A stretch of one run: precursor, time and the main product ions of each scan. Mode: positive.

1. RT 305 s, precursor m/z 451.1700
No. | m/z | intensity
--- | --- | ---
1 | 117.0105 | 4
2 | 165.0318 | 15
3 | 175.0161 | 5
4 | 231.0790 | 8
5 | 260.9937 | 9
6 | 261.9970 | 5
7 | 275.0692 | 4
8 | 313.1211 | 5
9 | 321.0303 | 7
10 | 331.1319 | 100
11 | 339.0406 | 13
12 | 369.1845 | 8
13 | 377.0932 | 42
14 | 387.1951 | 57
15 | 394.0913 | 6
16 | 395.1030 | 89
17 | 433.1558 | 53
18 | 451.1647 | 45

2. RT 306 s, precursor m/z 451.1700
No. | m/z | intensity
--- | --- | ---
1 | 331.1216 | 4
2 | 377.0525 | 2
3 | 387.1758 | 52
4 | 393.1107 | 5
5 | 394.1572 | 22
6 | 395.0741 | 100
7 | 395.7667 | 3
8 | 433.1326 | 46

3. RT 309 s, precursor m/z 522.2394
No. | m/z | intensity
--- | --- | ---
1 | 303.1494 | 6
2 | 347.2690 | 7
3 | 361.9803 | 6
4 | 397.0857 | 5
5 | 420.7719 | 5
6 | 422.1466 | 100
7 | 422.8221 | 17
8 | 449.1752 | 87
9 | 462.2336 | 6
10 | 463.2305 | 10
11 | 466.2482 | 9
12 | 475.4872 | 6
13 | 476.4369 | 16
14 | 480.7373 | 12
15 | 487.4412 | 8
16 | 504.4033 | 16
17 | 505.1884 | 40
18 | 513.7092 | 23

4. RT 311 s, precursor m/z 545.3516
No. | m/z | intensity
--- | --- | ---
1 | 321.9459 | 4
2 | 329.0202 | 3
3 | 354.6717 | 3
4 | 388.2572 | 3
5 | 391.7221 | 3
6 | 444.8121 | 5
7 | 454.8912 | 3
8 | 463.7231 | 5
9 | 472.7034 | 3
10 | 473.3515 | 6
11 | 478.3960 | 100
12 | 479.1173 | 9
13 | 498.8308 | 5
14 | 527.7359 | 7
15 | 536.2399 | 52
16 | 536.9869 | 17
17 | 539.4299 | 7
18 | 540.1459 | 4

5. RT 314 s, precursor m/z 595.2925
No. | m/z | intensity
--- | --- | ---
1 | 103.0396 | 2
2 | 117.0104 | 9
3 | 133.0864 | 9
4 | 177.1123 | 3
5 | 213.0539 | 6
6 | 328.7514 | 2
7 | 409.1094 | 7
8 | 425.1143 | 29
9 | 481.1771 | 100
10 | 539.2322 | 9

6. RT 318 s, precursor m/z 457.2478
No. | m/z | intensity
--- | --- | ---
1 | 156.1220 | 20
2 | 157.1564 | 6
3 | 213.0766 | 5
4 | 311.1778 | 6
5 | 325.2842 | 6
6 | 327.1987 | 6
7 | 356.6743 | 18
8 | 369.2185 | 6
9 | 390.2345 | 100
10 | 391.0826 | 14
11 | 397.0948 | 20
12 | 399.2892 | 11
13 | 410.8106 | 10
14 | 413.1275 | 17
15 | 421.2526 | 6
16 | 426.8730 | 6
17 | 439.1592 | 36
18 | 440.1979 | 9

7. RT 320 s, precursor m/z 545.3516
No. | m/z | intensity
--- | --- | ---
1 | 207.8040 | 5
2 | 245.1288 | 12
3 | 281.2609 | 4
4 | 306.2803 | 4
5 | 347.7083 | 5
6 | 419.1602 | 18
7 | 436.2583 | 7
8 | 444.8539 | 18
9 | 463.7636 | 5
10 | 478.3130 | 100
11 | 479.0782 | 15
12 | 485.2599 | 4
13 | 489.2513 | 8
14 | 503.0760 | 4
15 | 512.9925 | 7
16 | 527.1816 | 4
17 | 528.4556 | 7
18 | 536.6183 | 24

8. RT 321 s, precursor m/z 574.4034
No. | m/z | intensity
--- | --- | ---
1 | 321.3295 | 4
2 | 343.7223 | 6
3 | 366.0232 | 6
4 | 473.5563 | 5
5 | 497.3020 | 7
6 | 501.9129 | 5
7 | 503.1074 | 10
8 | 507.5332 | 73
9 | 508.3285 | 5
10 | 514.2105 | 5
11 | 515.2316 | 4
12 | 527.2994 | 8
13 | 539.3555 | 16
14 | 556.3390 | 29
15 | 557.3108 | 30
16 | 565.2388 | 100
17 | 565.9058 | 40
18 | 566.5319 | 6

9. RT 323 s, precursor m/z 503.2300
No. | m/z | intensity
--- | --- | ---
1 | 165.0316 | 1
2 | 217.0997 | 21
3 | 297.1259 | 1
4 | 315.1375 | 1
5 | 353.1892 | 8
6 | 371.1996 | 2
7 | 391.1082 | 1
8 | 447.1716 | 29
9 | 503.2339 | 100

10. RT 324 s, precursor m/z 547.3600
No. | m/z | intensity
--- | --- | ---
1 | 320.7190 | 9
2 | 350.0424 | 6
3 | 423.4465 | 7
4 | 459.3031 | 9
5 | 487.2847 | 45
6 | 488.2782 | 21
7 | 489.2141 | 20
8 | 491.1974 | 11
9 | 498.8385 | 11
10 | 502.7636 | 8
11 | 503.3712 | 10
12 | 529.3632 | 95
13 | 530.5234 | 100
14 | 535.3852 | 8
15 | 538.1405 | 16
16 | 538.9464 | 6
17 | 541.2084 | 57
18 | 541.8286 | 14

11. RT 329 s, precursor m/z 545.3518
No. | m/z | intensity
--- | --- | ---
1 | 235.1478 | 23
2 | 383.8621 | 20
3 | 400.2441 | 51
4 | 413.2436 | 29
5 | 441.3402 | 22
6 | 444.6657 | 100
7 | 459.1279 | 93
8 | 459.9367 | 41
9 | 477.5158 | 15
10 | 478.8865 | 76
11 | 485.3191 | 31
12 | 487.3608 | 16
13 | 488.5121 | 20
14 | 492.4150 | 31
15 | 503.8889 | 19
16 | 513.2685 | 14
17 | 536.8802 | 20
18 | 540.1905 | 27

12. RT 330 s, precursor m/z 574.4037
No. | m/z | intensity
--- | --- | ---
1 | 473.8643 | 20
2 | 481.0657 | 100
3 | 481.7455 | 23
4 | 487.1724 | 15
5 | 488.3678 | 12
6 | 497.3316 | 23
7 | 503.2299 | 12
8 | 507.5458 | 19
9 | 512.1824 | 12
10 | 514.1703 | 12
11 | 518.0753 | 12
12 | 539.4073 | 28
13 | 544.5522 | 12
14 | 555.7018 | 18
15 | 556.5420 | 51
16 | 557.3925 | 81
17 | 565.3066 | 34
18 | 566.1252 | 20

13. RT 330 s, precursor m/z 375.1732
No. | m/z | intensity
--- | --- | ---
1 | 263.0481 | 48
2 | 319.1108 | 100
3 | 375.1742 | 62

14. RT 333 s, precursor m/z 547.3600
No. | m/z | intensity
--- | --- | ---
1 | 447.3392 | 13
2 | 459.4193 | 14
3 | 469.0851 | 7
4 | 473.3078 | 6
5 | 475.4756 | 10
6 | 484.5538 | 7
7 | 487.2757 | 64
8 | 488.3485 | 41
9 | 489.4010 | 9
10 | 503.3148 | 7
11 | 517.1283 | 8
12 | 529.3849 | 100
13 | 530.3865 | 85
14 | 532.8609 | 6
15 | 534.2167 | 8
16 | 538.2239 | 88
17 | 538.9879 | 22
18 | 541.8560 | 6

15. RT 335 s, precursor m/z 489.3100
No. | m/z | intensity
--- | --- | ---
1 | 118.1119 | 4
2 | 223.2562 | 3
3 | 242.9304 | 4
4 | 282.9582 | 4
5 | 320.1144 | 10
6 | 321.1156 | 11
7 | 368.4493 | 3
8 | 375.1670 | 11
9 | 376.1775 | 59
10 | 377.1797 | 100
11 | 386.1762 | 4
12 | 433.1534 | 5
13 | 433.2411 | 16
14 | 486.9107 | 4

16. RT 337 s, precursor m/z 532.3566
No. | m/z | intensity
--- | --- | ---
1 | 319.1110 | 6
2 | 375.1737 | 100
3 | 431.2361 | 61
4 | 487.2994 | 17
5 | 532.3549 | 2

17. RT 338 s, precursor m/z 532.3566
No. | m/z | intensity
--- | --- | ---
1 | 431.1840 | 23
2 | 487.2492 | 100
3 | 487.9656 | 2

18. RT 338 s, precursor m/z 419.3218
No. | m/z | intensity
--- | --- | ---
1 | 133.0845 | 5
2 | 134.0908 | 3
3 | 149.0795 | 2
4 | 150.0857 | 2
5 | 162.1111 | 22
6 | 163.1174 | 45
7 | 190.0840 | 7
8 | 190.1063 | 2
9 | 191.0903 | 91
10 | 191.1116 | 3
11 | 192.0963 | 100
12 | 208.1166 | 3
13 | 209.1229 | 63
14 | 372.3104 | 5
15 | 373.3165 | 7

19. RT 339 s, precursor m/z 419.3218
No. | m/z | intensity
--- | --- | ---
1 | 162.1296 | 3
2 | 163.1351 | 5
3 | 191.1207 | 15
4 | 192.1020 | 12
5 | 208.1610 | 10
6 | 209.1353 | 100
7 | 372.3617 | 7
8 | 373.3429 | 10
9 | 400.3794 | 17
10 | 401.3370 | 28

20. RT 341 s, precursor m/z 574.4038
No. | m/z | intensity
--- | --- | ---
1 | 229.8216 | 3
2 | 352.0788 | 5
3 | 378.8847 | 5
4 | 381.2791 | 8
5 | 396.0674 | 7
6 | 400.6779 | 6
7 | 410.8439 | 5
8 | 422.8369 | 6
9 | 444.8762 | 6
10 | 466.7047 | 7
11 | 520.5304 | 51
12 | 524.7634 | 100
13 | 548.4198 | 6
14 | 556.4135 | 21
15 | 557.4151 | 11
16 | 559.3140 | 4
17 | 566.0469 | 10
18 | 570.4165 | 4

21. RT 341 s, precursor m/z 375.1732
No. | m/z | intensity
--- | --- | ---
1 | 263.0481 | 47
2 | 319.1109 | 100
3 | 375.1742 | 60

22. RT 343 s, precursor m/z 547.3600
No. | m/z | intensity
--- | --- | ---
1 | 475.1153 | 9
2 | 487.3056 | 12
3 | 488.3726 | 5
4 | 489.2523 | 2
5 | 497.5965 | 3
6 | 529.3108 | 9
7 | 530.3063 | 10
8 | 538.2547 | 100
9 | 538.8752 | 32

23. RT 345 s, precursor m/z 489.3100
No. | m/z | intensity
--- | --- | ---
1 | 116.1158 | 3
2 | 185.1334 | 3
3 | 249.7540 | 3
4 | 282.9446 | 3
5 | 319.1100 | 3
6 | 320.1148 | 15
7 | 321.1173 | 13
8 | 325.2451 | 3
9 | 375.1779 | 10
10 | 376.1766 | 65
11 | 377.1799 | 100
12 | 429.2650 | 3
13 | 432.2458 | 4
14 | 433.2441 | 17
15 | 441.7196 | 3

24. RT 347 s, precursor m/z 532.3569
No. | m/z | intensity
--- | --- | ---
1 | 431.2390 | 22
2 | 487.2901 | 100
3 | 487.9606 | 3
4 | 515.3965 | 28

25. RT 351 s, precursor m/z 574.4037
No. | m/z | intensity
--- | --- | ---
1 | 352.0110 | 15
2 | 367.0471 | 15
3 | 381.4170 | 17
4 | 411.4505 | 16
5 | 451.4646 | 20
6 | 452.5333 | 27
7 | 466.9861 | 23
8 | 497.3701 | 22
9 | 502.8690 | 30
10 | 520.6144 | 44
11 | 524.7293 | 100
12 | 539.3330 | 17
13 | 548.4398 | 23
14 | 556.4430 | 97
15 | 557.4493 | 81
16 | 559.3703 | 15
17 | 566.2133 | 23
18 | 570.1365 | 14

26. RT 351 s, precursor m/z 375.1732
No. | m/z | intensity
--- | --- | ---
1 | 263.0478 | 47
2 | 319.1106 | 100
3 | 375.1738 | 60

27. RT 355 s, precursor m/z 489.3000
No. | m/z | intensity
--- | --- | ---
1 | 122.0406 | 4
2 | 130.8847 | 4
3 | 151.8246 | 4
4 | 263.0356 | 7
5 | 284.7373 | 5
6 | 319.1193 | 5
7 | 320.1143 | 10
8 | 321.1151 | 10
9 | 375.1740 | 10
10 | 376.1768 | 62
11 | 377.1801 | 100
12 | 398.7949 | 5
13 | 426.1537 | 5
14 | 433.2421 | 15

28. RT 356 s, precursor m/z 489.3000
No. | m/z | intensity
--- | --- | ---
1 | 376.1566 | 8
2 | 377.1618 | 8
3 | 431.2477 | 4
4 | 432.2761 | 39
5 | 433.2434 | 100
6 | 471.3597 | 12
7 | 472.3525 | 24

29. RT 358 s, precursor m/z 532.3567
No. | m/z | intensity
--- | --- | ---
1 | 431.2107 | 23
2 | 487.2536 | 100
3 | 488.0157 | 3
4 | 515.3360 | 42

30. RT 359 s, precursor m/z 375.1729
No. | m/z | intensity
--- | --- | ---
1 | 263.0479 | 45
2 | 319.1106 | 100
3 | 375.1738 | 59

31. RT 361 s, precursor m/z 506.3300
No. | m/z | intensity
--- | --- | ---
1 | 103.0389 | 10
2 | 110.1512 | 3
3 | 133.0860 | 11
4 | 214.2005 | 4
5 | 219.1616 | 3
6 | 220.2027 | 4
7 | 299.9943 | 4
8 | 311.0804 | 4
9 | 375.1774 | 7
10 | 376.1772 | 64
11 | 377.1794 | 100
12 | 432.2385 | 30
13 | 433.2423 | 98
14 | 481.5418 | 5
15 | 488.9509 | 5
16 | 489.3058 | 46

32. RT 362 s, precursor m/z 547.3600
No. | m/z | intensity
--- | --- | ---
1 | 274.1435 | 9
2 | 291.2173 | 10
3 | 295.9011 | 10
4 | 309.1620 | 8
5 | 350.2843 | 9
6 | 432.4297 | 10
7 | 481.1711 | 87
8 | 485.2239 | 12
9 | 487.3069 | 88
10 | 488.1942 | 36
11 | 489.3983 | 15
12 | 511.4436 | 10
13 | 529.4009 | 64
14 | 530.4396 | 100
15 | 533.0906 | 21
16 | 538.2152 | 44
17 | 539.1178 | 12
18 | 541.3146 | 63

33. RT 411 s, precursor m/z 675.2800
No. | m/z | intensity
--- | --- | ---
1 | 102.0679 | 3
2 | 124.0810 | 2
3 | 133.0866 | 17
4 | 177.1129 | 7
5 | 200.9898 | 2
6 | 333.0847 | 6
7 | 388.1542 | 2
8 | 389.1479 | 13
9 | 507.0942 | 10
10 | 561.1600 | 3
11 | 562.1628 | 12
12 | 563.1572 | 75
13 | 618.2260 | 15
14 | 619.2202 | 100
15 | 675.2842 | 35

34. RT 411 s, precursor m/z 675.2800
No. | m/z | intensity
--- | --- | ---
1 | 560.3617 | 3
2 | 563.1532 | 6
3 | 568.8754 | 50
4 | 618.4492 | 16
5 | 619.2628 | 100
6 | 619.9527 | 2

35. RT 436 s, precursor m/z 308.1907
No. | m/z | intensity
--- | --- | ---
1 | 129.0764 | 4
2 | 171.1023 | 7
3 | 176.1237 | 10
4 | 218.1180 | 7
5 | 267.1599 | 100
6 | 272.3170 | 3
7 | 285.0897 | 16
8 | 290.1988 | 23
9 | 291.2749 | 5

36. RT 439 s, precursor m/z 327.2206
No. | m/z | intensity
--- | --- | ---
1 | 267.1873 | 100
2 | 268.1555 | 15
3 | 285.1289 | 11
4 | 309.1624 | 4

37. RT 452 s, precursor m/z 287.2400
No. | m/z | intensity
--- | --- | ---
1 | 161.1082 | 3
2 | 163.1122 | 9
3 | 175.1485 | 3
4 | 177.1484 | 5
5 | 189.2038 | 4
6 | 199.1516 | 3
7 | 201.0965 | 4
8 | 203.1100 | 6
9 | 213.1625 | 7
10 | 215.1720 | 10
11 | 217.1623 | 5
12 | 227.1461 | 7
13 | 229.2081 | 10
14 | 231.1492 | 14
15 | 243.2197 | 5
16 | 245.2777 | 7
17 | 259.2365 | 42
18 | 269.2034 | 100

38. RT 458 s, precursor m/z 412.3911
No. | m/z | intensity
--- | --- | ---
1 | 101.9590 | 46
2 | 123.9552 | 49
3 | 133.0859 | 69
4 | 145.1729 | 45
5 | 200.9331 | 42
6 | 280.1510 | 49
7 | 282.0924 | 48
8 | 301.1419 | 69
9 | 328.0830 | 100
10 | 338.7926 | 47
11 | 341.0848 | 44
12 | 374.3087 | 78

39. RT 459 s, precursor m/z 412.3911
No. | m/z | intensity
--- | --- | ---
1 | 251.2414 | 9
2 | 268.1522 | 9
3 | 269.0786 | 66
4 | 283.1983 | 8
5 | 301.1692 | 21
6 | 324.2625 | 10
7 | 325.1630 | 10
8 | 352.1682 | 42
9 | 353.1018 | 35
10 | 354.2448 | 23
11 | 369.3359 | 11
12 | 370.0979 | 8
13 | 374.2867 | 16
14 | 394.3224 | 61
15 | 395.1758 | 100
16 | 398.1342 | 11
17 | 403.1504 | 49
18 | 403.8857 | 30

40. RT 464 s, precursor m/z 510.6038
No. | m/z | intensity
--- | --- | ---
1 | 133.0847 | 6
2 | 134.0909 | 5
3 | 150.0859 | 3
4 | 162.1115 | 9
5 | 163.1176 | 50
6 | 164.1238 | 32
7 | 191.0906 | 40
8 | 192.0966 | 100
9 | 193.1026 | 37
10 | 209.1235 | 3
11 | 210.1296 | 76
12 | 211.1343 | 3
13 | 255.2333 | 4

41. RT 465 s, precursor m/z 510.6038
No. | m/z | intensity
--- | --- | ---
1 | 150.1270 | 3
2 | 162.1595 | 4
3 | 163.1707 | 13
4 | 164.1387 | 4
5 | 191.1344 | 17
6 | 192.1172 | 38
7 | 193.1285 | 14
8 | 210.1174 | 100
9 | 211.1159 | 7
10 | 462.6720 | 4
11 | 490.7302 | 6
12 | 491.6730 | 45
13 | 493.5209 | 8

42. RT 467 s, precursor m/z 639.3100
No. | m/z | intensity
--- | --- | ---
1 | 337.0251 | 3
2 | 338.0287 | 3
3 | 339.0298 | 3
4 | 393.0883 | 5
5 | 394.0915 | 8
6 | 395.0933 | 7
7 | 470.1227 | 2
8 | 471.1265 | 3
9 | 525.1813 | 2
10 | 526.1855 | 15
11 | 527.1882 | 29
12 | 582.2486 | 24
13 | 583.2512 | 100
14 | 639.3151 | 16

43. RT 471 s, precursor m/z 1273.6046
No. | m/z | intensity
--- | --- | ---
1 | 90.8712 | 3
2 | 148.9705 | 2
3 | 161.0205 | 2
4 | 188.1114 | 3
5 | 290.3321 | 3
6 | 337.0259 | 5
7 | 393.0874 | 10
8 | 397.6823 | 3
9 | 525.1812 | 33
10 | 527.1680 | 3
11 | 581.2448 | 100
12 | 593.9515 | 3
13 | 597.5403 | 3
14 | 637.3076 | 22
15 | 733.8850 | 3
16 | 748.6843 | 3
17 | 1071.3232 | 3
18 | 1228.2133 | 3

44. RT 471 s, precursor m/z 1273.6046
No. | m/z | intensity
--- | --- | ---
1 | 525.1824 | 11
2 | 581.2518 | 37
3 | 637.2912 | 100

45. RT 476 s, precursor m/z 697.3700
No. | m/z | intensity
--- | --- | ---
1 | 625.9590 | 5
2 | 628.4476 | 3
3 | 637.3205 | 100
4 | 638.2911 | 9
5 | 659.3763 | 79
6 | 660.4119 | 16
7 | 679.5018 | 2
8 | 680.8198 | 2
9 | 688.2982 | 25
10 | 689.0424 | 15

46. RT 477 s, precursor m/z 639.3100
No. | m/z | intensity
--- | --- | ---
1 | 337.0259 | 3
2 | 338.0287 | 3
3 | 393.0880 | 5
4 | 394.0916 | 8
5 | 395.0927 | 8
6 | 470.1213 | 2
7 | 471.1250 | 3
8 | 525.1782 | 3
9 | 526.1858 | 15
10 | 527.1879 | 31
11 | 582.2485 | 25
12 | 583.2512 | 100
13 | 639.3146 | 15

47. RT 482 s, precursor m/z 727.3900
No. | m/z | intensity
--- | --- | ---
1 | 369.1847 | 12
2 | 557.2077 | 6
3 | 613.2712 | 40
4 | 614.2762 | 8
5 | 669.3345 | 100
6 | 670.3383 | 26
7 | 727.3876 | 22

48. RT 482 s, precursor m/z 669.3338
No. | m/z | intensity
--- | --- | ---
1 | 181.0272 | 25
2 | 189.0323 | 4
3 | 227.0485 | 4
4 | 245.0954 | 9
5 | 283.1111 | 14
6 | 313.1220 | 35
7 | 314.1257 | 4
8 | 339.1742 | 3
9 | 353.1902 | 3
10 | 369.1850 | 100
11 | 370.1881 | 15
12 | 383.2007 | 3
13 | 501.1476 | 4
14 | 557.2098 | 50
15 | 558.2134 | 10
16 | 613.2729 | 73
17 | 614.2773 | 19
18 | 669.3365 | 27

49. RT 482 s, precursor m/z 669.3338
No. | m/z | intensity
--- | --- | ---
1 | 369.2620 | 12
2 | 557.2510 | 11
3 | 613.3165 | 100

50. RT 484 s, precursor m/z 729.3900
No. | m/z | intensity
--- | --- | ---
1 | 369.1843 | 8
2 | 370.1876 | 9
3 | 407.3352 | 2
4 | 536.7554 | 2
5 | 557.2087 | 4
6 | 558.2131 | 5
7 | 558.8725 | 2
8 | 613.2720 | 12
9 | 614.2761 | 37
10 | 615.2797 | 20
11 | 669.3325 | 16
12 | 670.3381 | 100
13 | 671.3404 | 56
14 | 729.3974 | 24

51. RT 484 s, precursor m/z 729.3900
No. | m/z | intensity
--- | --- | ---
1 | 669.4372 | 18
2 | 670.3795 | 100
3 | 671.3587 | 21

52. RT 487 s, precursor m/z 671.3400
No. | m/z | intensity
--- | --- | ---
1 | 181.0268 | 25
2 | 182.0302 | 6
3 | 245.0948 | 8
4 | 283.1105 | 11
5 | 284.1139 | 9
6 | 313.1213 | 25
7 | 314.1247 | 23
8 | 315.1268 | 7
9 | 369.1844 | 69
10 | 370.1874 | 91
11 | 371.1900 | 30
12 | 557.2086 | 16
13 | 558.2123 | 56
14 | 559.2145 | 31
15 | 613.2698 | 12
16 | 614.2752 | 100
17 | 615.2775 | 68
18 | 671.3405 | 39

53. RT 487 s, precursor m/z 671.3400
No. | m/z | intensity
--- | --- | ---
1 | 369.2589 | 4
2 | 370.2550 | 5
3 | 558.2640 | 5
4 | 613.7405 | 24
5 | 614.3953 | 100
6 | 615.1915 | 28

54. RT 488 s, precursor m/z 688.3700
No. | m/z | intensity
--- | --- | ---
1 | 133.0861 | 27
2 | 184.0748 | 100
3 | 220.0139 | 22
4 | 297.9272 | 23
5 | 303.2200 | 18
6 | 419.5118 | 21
7 | 436.8517 | 19
8 | 498.3356 | 20
9 | 557.1652 | 32
10 | 608.5742 | 19

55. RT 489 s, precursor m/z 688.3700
No. | m/z | intensity
--- | --- | ---
1 | 470.3508 | 2
2 | 628.3239 | 3
3 | 670.4797 | 8
4 | 671.4354 | 100
5 | 679.7657 | 5

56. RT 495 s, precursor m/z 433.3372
No. | m/z | intensity
--- | --- | ---
1 | 133.0846 | 3
2 | 134.0908 | 4
3 | 136.1066 | 4
4 | 162.1113 | 19
5 | 163.0957 | 4
6 | 163.1175 | 64
7 | 164.1015 | 4
8 | 190.1064 | 4
9 | 191.1127 | 9
10 | 192.0966 | 4
11 | 204.1000 | 6
12 | 205.1061 | 100
13 | 206.1121 | 96
14 | 223.1390 | 62
15 | 372.3110 | 7
16 | 373.3169 | 24
17 | 414.3217 | 3
18 | 415.3312 | 4

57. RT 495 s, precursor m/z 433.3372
No. | m/z | intensity
--- | --- | ---
1 | 163.1622 | 2
2 | 205.1479 | 14
3 | 206.1391 | 12
4 | 223.1666 | 100
5 | 372.3568 | 6
6 | 373.3347 | 15
7 | 400.3575 | 22
8 | 401.3127 | 64
9 | 414.3792 | 10
10 | 415.3449 | 15

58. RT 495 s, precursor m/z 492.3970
No. | m/z | intensity
--- | --- | ---
1 | 265.1070 | 1
2 | 362.3130 | 1
3 | 364.1613 | 1
4 | 407.0500 | 1
5 | 431.5042 | 1
6 | 432.3681 | 2
7 | 433.4024 | 9
8 | 434.4677 | 5
9 | 443.9311 | 1
10 | 447.5171 | 4
11 | 456.4191 | 2
12 | 457.4619 | 2
13 | 464.7248 | 1
14 | 473.4416 | 3
15 | 474.4412 | 6
16 | 475.4421 | 6
17 | 483.0353 | 2
18 | 492.3974 | 100

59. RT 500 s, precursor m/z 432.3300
No. | m/z | intensity
--- | --- | ---
1 | 120.1408 | 3
2 | 162.1063 | 2
3 | 166.0904 | 14
4 | 204.1254 | 9
5 | 205.1110 | 18
6 | 222.1055 | 100
7 | 371.4164 | 3
8 | 372.2974 | 16
9 | 386.3795 | 3
10 | 399.3945 | 13
11 | 400.3210 | 70
12 | 413.3022 | 6
13 | 414.3250 | 22
14 | 415.2356 | 4

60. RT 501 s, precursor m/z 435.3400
No. | m/z | intensity
--- | --- | ---
1 | 162.1109 | 7
2 | 163.1173 | 37
3 | 164.1004 | 5
4 | 164.1213 | 37
5 | 165.1264 | 7
6 | 191.1118 | 6
7 | 205.1058 | 48
8 | 206.1110 | 100
9 | 207.1156 | 72
10 | 208.1190 | 25
11 | 223.1391 | 17
12 | 224.1429 | 38
13 | 225.1472 | 20
14 | 374.3198 | 13
15 | 375.3244 | 23
16 | 379.1843 | 17
17 | 416.3278 | 4
18 | 417.3386 | 6

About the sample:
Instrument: LTQ Velos ETD
Study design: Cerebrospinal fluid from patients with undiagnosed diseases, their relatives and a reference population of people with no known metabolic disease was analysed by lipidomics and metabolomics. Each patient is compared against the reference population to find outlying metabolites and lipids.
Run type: pooled QC
Method: LC-MS/MS lipidomics, positive mode
Project: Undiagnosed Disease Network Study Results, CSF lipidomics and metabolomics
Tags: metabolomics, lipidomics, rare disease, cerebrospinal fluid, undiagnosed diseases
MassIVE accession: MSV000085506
